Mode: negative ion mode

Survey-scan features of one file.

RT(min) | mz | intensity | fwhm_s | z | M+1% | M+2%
0.10 | 529.690 | 1.9e1 | 8 | - | - | -
0.12 | 643.562 | 1.5e1 | 8 | - | - | -
0.12 | 102.946 | 1.2e1 | 8 | - | - | -
0.14 | 402.690 | 2.3e1 | 10 | - | - | -
0.14 | 381.701 | 1.5e1 | 11 | - | - | -
0.14 | 521.602 | 1.3e1 | 6 | - | - | -
0.14 | 597.558 | 1.2e1 | 12 | - | - | -
0.17 | 368.724 | 2.3e1 | 6 | - | - | -
0.17 | 704.481 | 1.3e1 | 8 | - | - | -
0.19 | 342.846 | 2.2e1 | 9 | - | - | -
0.19 | 148.896 | 2.1e1 | 14 | - | - | -
0.19 | 344.836 | 1.9e1 | 9 | - | - | -
0.19 | 561.625 | 1.5e1 | 7 | - | - | -
0.19 | 405.715 | 1.3e1 | 9 | - | - | -
0.19 | 319.752 | 1.3e1 | 9 | - | - | -
0.19 | 234.868 | 1.3e1 | 8 | - | - | -
0.19 | 713.457 | 1.1e1 | 8 | - | - | -
0.20 | 438.674 | 2.0e1 | 10 | - | - | -
0.20 | 687.487 | 9.1e0 | 7 | - | - | -
0.24 | 190.885 | 2.8e1 | 11 | - | - | -
0.24 | 309.773 | 2.3e1 | 13 | - | - | -
0.24 | 142.890 | 2.1e1 | 7 | - | - | -
0.24 | 188.881 | 2.1e1 | 29 | - | - | -
0.24 | 374.699 | 2.0e1 | 8 | - | - | -
0.24 | 401.799 | 1.6e1 | 14 | - | - | -
0.26 | 377.702 | 2.1e1 | 6 | - | - | -
0.26 | 566.698 | 1.8e1 | 10 | - | - | -
0.26 | 429.665 | 1.2e1 | 9 | - | - | -
0.27 | 448.664 | 2.7e1 | 10 | - | - | -
0.27 | 184.881 | 2.1e1 | 23 | - | - | -
0.27 | 622.619 | 9.1e0 | 10 | - | - | -
0.29 | 438.669 | 2.7e1 | 7 | - | - | -
0.29 | 449.662 | 2.2e1 | 13 | - | - | -
0.29 | 456.662 | 2.1e1 | 9 | - | - | -
0.29 | 482.694 | 2.0e1 | 9 | - | - | -
0.29 | 508.598 | 1.9e1 | 7 | - | - | -
0.31 | 442.665 | 2.4e1 | 12 | - | - | -
0.31 | 404.700 | 2.3e1 | 7 | - | - | -
0.31 | 319.757 | 1.9e1 | 9 | - | - | -
0.31 | 163.884 | 1.9e1 | 9 | - | - | -
0.32 | 632.556 | 2.5e1 | 7 | - | - | -
0.32 | 402.709 | 1.8e1 | 10 | - | - | -
0.32 | 270.789 | 1.3e1 | 8 | - | - | -
0.32 | 192.884 | 1.2e1 | 9 | - | - | -
0.34 | 365.716 | 3.3e1 | 7 | - | - | -
0.34 | 595.581 | 2.2e1 | 7 | - | - | -
0.34 | 272.791 | 1.6e1 | 15 | - | - | -
0.34 | 509.597 | 1.6e1 | 10 | - | - | -
0.34 | 273.791 | 1.3e1 | 9 | - | - | -
0.34 | 316.852 | 1.0e1 | 10 | - | - | -
0.36 | 190.879 | 2.9e1 | 21 | - | - | -
0.36 | 437.669 | 1.9e1 | 9 | - | - | -
0.36 | 464.652 | 1.8e1 | 12 | - | - | -
0.36 | 238.863 | 1.8e1 | 18 | - | - | -
0.37 | 403.708 | 1.2e1 | 7 | - | - | -
0.37 | 692.490 | 1.0e1 | 11 | - | - | -
0.39 | 505.608 | 2.3e1 | 9 | - | - | -
0.39 | 394.812 | 2.1e1 | 9 | - | - | -
0.41 | 593.556 | 2.3e1 | 15 | - | - | -
0.41 | 297.802 | 1.5e1 | 7 | - | - | -
0.41 | 532.623 | 1.2e1 | 8 | - | - | -
0.43 | 240.856 | 2.5e1 | 7 | - | - | -
0.43 | 512.603 | 1.9e1 | 12 | - | - | -
0.43 | 500.606 | 1.4e1 | 6 | - | - | -
0.43 | 416.674 | 1.2e1 | 9 | - | - | -
0.44 | 590.578 | 2.5e1 | 5 | - | - | -
0.44 | 830.398 | 1.1e1 | 8 | - | - | -
0.46 | 511.614 | 1.5e1 | 8 | - | - | -
0.46 | 270.785 | 1.1e1 | 7 | - | - | -
0.48 | 144.891 | 2.9e1 | 10 | - | - | -
0.48 | 102.932 | 1.7e1 | 12 | - | - | -
0.48 | 750.481 | 1.4e1 | 7 | - | - | -
0.49 | 450.663 | 3.3e1 | 6 | - | - | -
0.49 | 140.896 | 2.2e1 | 15 | - | - | -
0.49 | 324.738 | 2.0e1 | 11 | - | - | -
0.49 | 388.813 | 1.8e1 | 17 | - | - | -
0.51 | 359.706 | 3.1e1 | 35 | - | - | -
0.51 | 216.824 | 2.2e1 | 18 | - | - | -
0.51 | 592.537 | 1.6e1 | 8 | - | - | -
0.51 | 516.586 | 1.3e1 | 7 | - | - | -
0.51 | 278.784 | 1.1e1 | 10 | - | - | -
0.53 | 449.667 | 2.3e1 | 11 | - | - | -
0.53 | 217.822 | 2.2e1 | 13 | - | - | -
0.54 | 508.613 | 2.5e1 | 9 | - | - | -
0.54 | 326.743 | 1.0e1 | 11 | - | - | -
0.56 | 148.895 | 2.0e1 | 14 | - | - | -
0.56 | 508.600 | 2.0e1 | 12 | - | - | -
0.56 | 481.688 | 1.6e1 | 11 | - | - | -
0.56 | 593.549 | 1.4e1 | 7 | - | - | -
0.58 | 532.697 | 2.4e1 | 7 | - | - | -
0.58 | 322.742 | 1.6e1 | 4 | - | - | -
0.58 | 550.590 | 1.3e1 | 11 | - | - | -
0.60 | 702.540 | 1.2e1 | 8 | - | - | -
0.60 | 597.642 | 1.1e1 | 7 | - | - | -
0.60 | 582.561 | 1.1e1 | 10 | - | - | -
0.60 | 746.501 | 1.0e1 | 5 | - | - | -
0.63 | 402.705 | 2.1e1 | 11 | - | - | -
0.63 | 122.966 | 1.5e1 | 20 | - | - | -
0.65 | 586.575 | 2.0e1 | 10 | - | - | -
0.99 | 552.831 | 3.2e1 | 9 | - | - | -
1.00 | 142.892 | 2.1e1 | 28 | - | - | -
1.05 | 410.776 | 2.9e1 | 9 | - | - | -
1.07 | 642.758 | 3.1e1 | 11 | - | - | -
1.07 | 699.821 | 3.0e1 | 8 | - | - | -
1.07 | 534.859 | 2.6e1 | 5 | - | - | -
1.11 | 331.812 | 2.8e1 | 6 | - | - | -
1.12 | 143.896 | 3.3e1 | 5 | - | - | -
1.12 | 330.818 | 2.7e1 | 5 | - | - | -
1.12 | 140.895 | 2.6e1 | 18 | - | - | -
1.16 | 247.930 | 2.4e1 | 5 | - | - | -
1.16 | 463.918 | 2.3e1 | 5 | - | - | -
1.17 | 560.901 | 3.0e1 | 6 | - | - | -
1.17 | 493.949 | 2.9e1 | 9 | - | - | -
1.19 | 240.860 | 2.7e1 | 5 | - | - | -
1.19 | 557.907 | 2.6e1 | 9 | - | - | -
1.19 | 142.996 | 2.1e1 | 7 | - | - | -
1.19 | 137.005 | 2.0e1 | 15 | - | - | -
1.21 | 163.884 | 2.2e1 | 6 | - | - | -
1.22 | 143.894 | 2.5e1 | 18 | - | - | -
1.22 | 166.884 | 1.5e1 | 15 | - | - | -
1.24 | 310.777 | 3.4e1 | 10 | - | - | -
1.24 | 362.719 | 2.4e1 | 8 | - | - | -
1.26 | 298.785 | 2.2e1 | 10 | - | - | -
1.29 | 122.966 | 2.7e1 | 21 | - | - | -
1.36 | 392.815 | 2.2e1 | 11 | - | - | -
1.38 | 187.882 | 1.5e1 | 13 | - | - | -
1.39 | 447.665 | 2.3e1 | 8 | - | - | -
1.39 | 188.881 | 2.1e1 | 7 | - | - | -
1.39 | 163.884 | 1.9e1 | 9 | - | - | -
1.39 | 365.727 | 1.9e1 | 6 | - | - | -
1.41 | 476.776 | 2.5e1 | 9 | - | - | -
1.41 | 240.862 | 2.5e1 | 9 | - | - | -
1.41 | 247.931 | 2.1e1 | 7 | - | - | -
1.41 | 145.896 | 1.9e1 | 5 | - | - | -
1.46 | 310.778 | 2.6e1 | 5 | - | - | -
1.46 | 137.002 | 1.9e1 | 12 | - | - | -
1.46 | 238.861 | 1.9e1 | 8 | - | - | -
1.48 | 577.901 | 2.3e1 | 4 | - | - | -
1.50 | 488.945 | 3.0e1 | 5 | - | - | -
1.51 | 299.781 | 2.7e1 | 11 | - | - | -
1.51 | 148.896 | 1.5e1 | 7 | - | - | -
1.60 | 544.813 | 2.8e1 | 8 | - | - | -
1.60 | 866.790 | 2.8e1 | 7 | - | - | -
1.60 | 128.031 | 2.7e1 | 5 | - | - | -
1.60 | 587.883 | 2.0e1 | 9 | - | - | -
1.62 | 599.761 | 3.3e1 | 5 | - | - | -
1.62 | 239.929 | 2.8e1 | 7 | - | - | -
1.62 | 241.880 | 2.7e1 | 6 | - | - | -
1.62 | 171.911 | 2.6e1 | 5 | - | - | -
1.62 | 562.749 | 1.7e1 | 10 | - | - | -
1.63 | 658.703 | 3.2e1 | 6 | - | - | -
1.63 | 110.971 | 3.2e1 | 5 | - | - | -
1.63 | 487.777 | 3.0e1 | 7 | - | - | -
1.63 | 301.927 | 2.9e1 | 6 | - | - | -
1.63 | 437.031 | 2.8e1 | 5 | - | - | -
1.63 | 471.857 | 2.5e1 | 6 | - | - | -
1.63 | 704.701 | 1.6e1 | 6 | - | - | -
1.65 | 313.805 | 3.4e1 | 7 | - | - | -
1.65 | 488.779 | 3.2e1 | 6 | - | - | -
1.65 | 169.911 | 2.6e1 | 6 | - | - | -
1.65 | 580.716 | 2.5e1 | 6 | - | - | -
1.65 | 296.788 | 2.0e1 | 14 | - | - | -
1.65 | 279.922 | 2.0e1 | 6 | - | - | -
1.68 | 474.700 | 3.0e1 | 9 | - | - | -
1.68 | 574.713 | 2.9e1 | 9 | - | - | -
1.72 | 476.706 | 3.0e1 | 11 | - | - | -
1.72 | 240.860 | 2.8e1 | 10 | - | - | -
1.72 | 475.696 | 2.4e1 | 11 | - | - | -
1.73 | 637.642 | 1.3e1 | 7 | - | - | -
1.77 | 449.789 | 2.1e1 | 12 | - | - | -
1.77 | 188.877 | 1.6e1 | 10 | - | - | -
1.82 | 142.889 | 2.1e1 | 11 | - | - | -
1.82 | 242.862 | 1.8e1 | 6 | - | - | -
1.85 | 322.750 | 1.1e1 | 7 | - | - | -
1.87 | 190.885 | 2.8e1 | 32 | - | - | -
1.90 | 143.895 | 2.8e1 | 24 | - | - | -
1.90 | 390.813 | 2.4e1 | 13 | - | - | -
1.92 | 148.897 | 2.5e1 | 7 | - | - | -
1.92 | 102.937 | 2.0e1 | 11 | - | - | -
1.92 | 379.699 | 1.3e1 | 6 | - | - | -
1.92 | 562.688 | 1.3e1 | 6 | - | - | -
1.96 | 296.784 | 2.8e1 | 34 | - | - | -
1.97 | 140.894 | 2.3e1 | 19 | - | - | -
1.97 | 270.856 | 1.9e1 | 7 | - | - | -
1.97 | 440.680 | 1.1e1 | 6 | - | - | -
1.99 | 238.863 | 2.0e1 | 11 | - | - | -
1.99 | 456.676 | 1.7e1 | 9 | - | - | -
1.99 | 506.609 | 1.6e1 | 6 | - | - | -
1.99 | 184.884 | 1.3e1 | 12 | - | - | -
1.99 | 166.887 | 1.2e1 | 8 | - | - | -
2.01 | 452.671 | 2.6e1 | 12 | - | - | -
2.01 | 218.820 | 2.3e1 | 11 | - | - | -
2.01 | 393.816 | 1.9e1 | 11 | - | - | -
2.01 | 429.793 | 1.8e1 | 18 | - | - | -
2.01 | 344.856 | 1.5e1 | 9 | - | - | -
2.02 | 685.169 | 3.3e1 | 4 | - | - | -
2.02 | 242.859 | 1.9e1 | 8 | - | - | -
2.02 | 396.819 | 1.9e1 | 8 | - | - | -
2.02 | 443.661 | 1.4e1 | 11 | - | - | -
2.04 | 247.930 | 2.7e1 | 6 | - | - | -
2.04 | 219.822 | 1.6e1 | 6 | - | - | -
2.06 | 645.165 | 3.0e1 | 4 | - | - | -
2.06 | 559.630 | 1.6e1 | 6 | - | - | -
2.06 | 509.615 | 1.5e1 | 16 | - | - | -
2.06 | 237.866 | 1.4e1 | 6 | - | - | -
2.06 | 595.561 | 1.3e1 | 9 | - | - | -
2.06 | 116.924 | 1.2e1 | 6 | - | - | -
2.06 | 433.651 | 1.1e1 | 9 | - | - | -
2.07 | 642.609 | 1.5e1 | 9 | - | - | -
2.09 | 448.644 | 1.6e1 | 8 | - | - | -
2.09 | 444.656 | 1.5e1 | 6 | - | - | -
2.13 | 364.718 | 3.3e1 | 20 | - | - | -
2.13 | 187.881 | 1.7e1 | 11 | - | - | -
2.13 | 516.633 | 1.4e1 | 12 | - | - | -
2.13 | 236.819 | 1.2e1 | 9 | - | - | -
2.13 | 620.647 | 1.1e1 | 9 | - | - | -
2.14 | 299.782 | 3.3e1 | 24 | - | - | -
2.14 | 143.893 | 2.5e1 | 37 | - | - | -
2.14 | 142.892 | 2.2e1 | 24 | - | - | -
2.14 | 166.880 | 1.5e1 | 7 | - | - | -
2.14 | 314.769 | 1.5e1 | 7 | - | - | -
2.16 | 218.820 | 2.1e1 | 7 | - | - | -
2.16 | 408.758 | 1.8e1 | 8 | - | - | -
2.16 | 451.675 | 1.8e1 | 7 | - | - | -
2.16 | 440.672 | 1.6e1 | 9 | - | - | -
2.16 | 262.808 | 1.1e1 | 10 | - | - | -
2.18 | 505.629 | 2.6e1 | 8 | - | - | -
2.19 | 298.783 | 2.7e1 | 22 | - | - | -
2.19 | 224.826 | 1.0e1 | 8 | - | - | -
2.21 | 270.863 | 2.0e1 | 8 | - | - | -
2.23 | 408.997 | 2.8e1 | 4 | - | - | -
2.23 | 444.674 | 2.5e1 | 9 | - | - | -
2.23 | 503.707 | 1.7e1 | 11 | - | - | -
2.24 | 238.859 | 1.9e1 | 10 | - | - | -
2.24 | 216.818 | 1.5e1 | 11 | - | - | -
2.26 | 361.709 | 3.0e1 | 15 | - | - | -
2.26 | 359.709 | 2.2e1 | 18 | - | - | -
2.26 | 102.932 | 2.0e1 | 35 | - | - | -
2.26 | 242.862 | 1.4e1 | 15 | - | - | -
2.26 | 239.865 | 1.2e1 | 9 | - | - | -
2.28 | 603.596 | 1.8e1 | 8 | - | - | -
2.30 | 220.820 | 2.6e1 | 19 | - | - | -
2.30 | 446.673 | 2.1e1 | 11 | - | - | -
2.30 | 184.884 | 2.0e1 | 17 | - | - | -
2.30 | 217.822 | 1.8e1 | 43 | - | - | -
2.30 | 258.826 | 1.6e1 | 14 | - | - | -
2.31 | 564.697 | 1.2e1 | 8 | - | - | -
2.33 | 240.862 | 3.0e1 | 17 | - | - | -
2.33 | 140.897 | 2.6e1 | 9 | - | - | -
2.33 | 358.714 | 2.0e1 | 10 | - | - | -
2.33 | 494.737 | 1.8e1 | 12 | - | - | -
2.35 | 137.005 | 2.6e1 | 65 | - | - | -
2.35 | 240.857 | 2.5e1 | 13 | - | - | -
2.35 | 538.707 | 1.2e1 | 11 | - | - | -
2.35 | 174.854 | 1.1e1 | 7 | - | - | -
2.35 | 186.886 | 9.6e0 | 18 | - | - | -
2.36 | 122.965 | 3.3e1 | 52 | - | - | -
2.36 | 148.897 | 2.6e1 | 26 | - | - | -
2.36 | 190.881 | 2.4e1 | 40 | - | - | -
2.36 | 755.575 | 8.1e0 | 7 | - | - | -
2.38 | 533.707 | 1.9e1 | 16 | - | - | -
2.38 | 340.849 | 1.8e1 | 13 | - | - | -
2.40 | 451.668 | 2.6e1 | 12 | - | - | -
2.40 | 452.664 | 2.0e1 | 12 | - | - | -
2.42 | 218.824 | 2.0e1 | 7 | - | - | -
2.42 | 447.667 | 1.7e1 | 8 | - | - | -
2.45 | 144.892 | 3.4e1 | 21 | - | - | -
2.45 | 298.783 | 2.7e1 | 10 | - | - | -
2.45 | 145.894 | 2.3e1 | 57 | - | - | -
2.45 | 237.864 | 1.8e1 | 24 | - | - | -
2.47 | 496.721 | 1.5e1 | 7 | - | - | -
2.47 | 192.884 | 1.2e1 | 12 | - | - | -
2.48 | 270.857 | 2.6e1 | 7 | - | - | -
2.48 | 436.674 | 1.6e1 | 6 | - | - | -
2.52 | 142.895 | 2.1e1 | 6 | - | - | -
2.52 | 238.862 | 2.0e1 | 20 | - | - | -
2.55 | 298.787 | 3.2e1 | 5 | - | - | -
2.57 | 361.709 | 2.9e1 | 10 | - | - | -
2.57 | 636.578 | 1.4e1 | 9 | - | - | -
2.59 | 188.881 | 1.7e1 | 30 | - | - | -
2.59 | 525.654 | 1.5e1 | 7 | - | - | -
2.59 | 396.827 | 1.2e1 | 8 | - | - | -
2.60 | 142.890 | 2.1e1 | 10 | - | - | -
2.60 | 216.818 | 2.1e1 | 6 | - | - | -
2.60 | 451.670 | 2.0e1 | 6 | - | - | -
2.62 | 401.796 | 1.8e1 | 12 | - | - | -
2.62 | 375.712 | 1.7e1 | 13 | - | - | -
2.64 | 220.822 | 3.1e1 | 20 | - | - | -
2.64 | 214.825 | 1.7e1 | 19 | - | - | -
2.65 | 240.863 | 3.0e1 | 11 | - | - | -
2.65 | 394.817 | 1.7e1 | 10 | - | - | -
2.65 | 509.611 | 1.6e1 | 5 | - | - | -
2.65 | 356.719 | 1.4e1 | 12 | - | - | -
2.65 | 297.802 | 1.4e1 | 6 | - | - | -
2.67 | 270.857 | 2.4e1 | 10 | - | - | -
2.69 | 218.823 | 2.1e1 | 12 | - | - | -
2.69 | 450.666 | 2.1e1 | 5 | - | - | -
2.69 | 187.884 | 1.6e1 | 7 | - | - | -
2.69 | 681.610 | 1.4e1 | 8 | - | - | -
2.69 | 180.857 | 1.2e1 | 11 | - | - | -
2.70 | 360.715 | 2.7e1 | 9 | - | - | -
2.70 | 452.673 | 2.1e1 | 12 | - | - | -
2.72 | 270.796 | 1.3e1 | 9 | - | - | -
2.74 | 148.894 | 1.7e1 | 21 | - | - | -
2.76 | 363.713 | 3.2e1 | 10 | - | - | -
2.76 | 296.788 | 2.3e1 | 8 | - | - | -
2.76 | 273.795 | 9.1e0 | 8 | - | - | -
2.77 | 365.709 | 2.7e1 | 15 | - | - | -
2.77 | 359.708 | 2.5e1 | 17 | - | - | -
2.77 | 236.859 | 1.3e1 | 5 | - | - | -
2.77 | 189.884 | 1.2e1 | 15 | - | - | -
2.79 | 450.657 | 2.3e1 | 10 | - | - | -
2.79 | 388.811 | 1.0e1 | 8 | - | - | -
2.81 | 247.931 | 2.2e1 | 9 | - | - | -
2.81 | 429.795 | 1.8e1 | 11 | - | - | -
2.81 | 116.926 | 1.1e1 | 7 | - | - | -
2.82 | 298.786 | 2.8e1 | 11 | - | - | -
2.82 | 142.891 | 2.2e1 | 10 | - | - | -
2.82 | 237.862 | 1.4e1 | 10 | - | - | -
2.84 | 390.807 | 1.7e1 | 7 | - | - | -
2.84 | 412.743 | 1.3e1 | 9 | - | - | -
2.86 | 579.562 | 9.1e0 | 11 | - | - | -
2.87 | 535.693 | 1.8e1 | 7 | - | - | -
2.87 | 340.848 | 1.8e1 | 15 | - | - | -
2.87 | 217.821 | 1.6e1 | 7 | - | - | -
2.89 | 240.859 | 2.8e1 | 21 | - | - | -
2.89 | 366.728 | 2.5e1 | 11 | - | - | -
2.89 | 214.821 | 1.6e1 | 15 | - | - | -
2.91 | 363.706 | 2.3e1 | 19 | - | - | -
2.91 | 459.764 | 1.3e1 | 10 | - | - | -
2.93 | 441.673 | 1.6e1 | 8 | - | - | -
2.94 | 187.885 | 2.2e1 | 11 | - | - | -
2.94 | 186.877 | 8.1e0 | 5 | - | - | -
2.96 | 360.716 | 2.6e1 | 13 | - | - | -
2.98 | 102.930 | 2.0e1 | 10 | - | - | -
2.98 | 318.758 | 1.5e1 | 6 | - | - | -
2.99 | 222.821 | 1.4e1 | 10 | - | - | -
3.01 | 390.806 | 1.9e1 | 4 | - | - | -
3.01 | 496.708 | 1.7e1 | 6 | - | - | -
3.01 | 342.847 | 1.7e1 | 7 | - | - | -
3.03 | 142.889 | 1.6e1 | 13 | - | - | -
3.03 | 184.888 | 1.4e1 | 7 | - | - | -
3.11 | 148.897 | 1.6e1 | 12 | - | - | -
3.13 | 446.675 | 1.9e1 | 9 | - | - | -
3.15 | 190.883 | 2.1e1 | 9 | - | - | -
3.16 | 102.933 | 2.1e1 | 11 | - | - | -
3.16 | 222.823 | 1.8e1 | 7 | - | - | -
3.18 | 298.787 | 3.2e1 | 31 | - | - | -
3.18 | 784.128 | 3.1e1 | 8 | - | - | -
3.18 | 309.777 | 2.6e1 | 6 | - | - | -
3.18 | 430.787 | 1.0e1 | 10 | - | - | -
3.20 | 240.863 | 2.6e1 | 23 | - | - | -
3.20 | 340.850 | 2.2e1 | 9 | - | - | -
3.20 | 344.846 | 1.9e1 | 10 | - | - | -
3.20 | 184.883 | 1.6e1 | 10 | - | - | -
3.20 | 258.816 | 1.3e1 | 9 | - | - | -
3.21 | 359.712 | 2.2e1 | 10 | - | - | -
3.21 | 270.859 | 2.2e1 | 9 | - | - | -
3.21 | 238.863 | 1.7e1 | 8 | - | - | -
3.21 | 401.797 | 1.3e1 | 11 | - | - | -
3.23 | 360.710 | 2.4e1 | 14 | - | - | -
3.23 | 136.889 | 1.3e1 | 11 | - | - | -
3.25 | 246.853 | 1.2e1 | 6 | - | - | -
3.27 | 247.931 | 2.3e1 | 4 | - | - | -
3.27 | 529.703 | 2.0e1 | 8 | - | - | -
3.27 | 163.886 | 1.5e1 | 6 | - | - | -
3.27 | 259.820 | 1.4e1 | 10 | - | - | -
3.28 | 564.697 | 1.9e1 | 7 | - | - | -
3.28 | 256.833 | 1.5e1 | 10 | - | - | -
3.28 | 672.538 | 1.0e1 | 9 | - | - | -
3.28 | 511.636 | 9.1e0 | 7 | - | - | -
3.30 | 299.774 | 2.8e1 | 12 | - | - | -
3.30 | 531.711 | 2.6e1 | 7 | - | - | -
3.35 | 470.791 | 2.7e1 | 5 | - | - | -
3.38 | 140.895 | 2.8e1 | 79 | - | - | -
3.42 | 140.893 | 2.8e1 | 8 | - | - | -
3.42 | 322.744 | 2.5e1 | 8 | - | - | -
3.45 | 218.823 | 2.4e1 | 10 | - | - | -
3.45 | 438.672 | 1.6e1 | 12 | - | - | -
3.45 | 217.829 | 1.5e1 | 9 | - | - | -
3.47 | 270.854 | 2.3e1 | 5 | - | - | -
3.47 | 532.691 | 1.7e1 | 9 | - | - | -
3.47 | 234.866 | 1.4e1 | 11 | - | - | -
3.49 | 368.731 | 2.4e1 | 8 | - | - | -
3.49 | 359.717 | 2.4e1 | 8 | - | - | -
3.50 | 393.813 | 1.6e1 | 7 | - | - | -
3.52 | 146.933 | 1.6e1 | 5 | - | - | -
3.52 | 270.791 | 1.4e1 | 7 | - | - | -
3.54 | 145.894 | 2.2e1 | 24 | - | - | -
3.54 | 533.689 | 1.9e1 | 12 | - | - | -
3.54 | 216.822 | 1.8e1 | 29 | - | - | -
3.54 | 188.881 | 1.7e1 | 15 | - | - | -
3.54 | 180.859 | 1.6e1 | 8 | - | - | -
3.55 | 137.003 | 2.5e1 | 27 | - | - | -
3.57 | 401.794 | 2.1e1 | 16 | - | - | -
3.57 | 187.883 | 2.0e1 | 31 | - | - | -
3.57 | 404.699 | 1.6e1 | 14 | - | - | -
3.57 | 496.709 | 1.5e1 | 12 | - | - | -
3.57 | 116.925 | 1.4e1 | 11 | - | - | -
3.59 | 298.786 | 3.4e1 | 6 | - | - | -
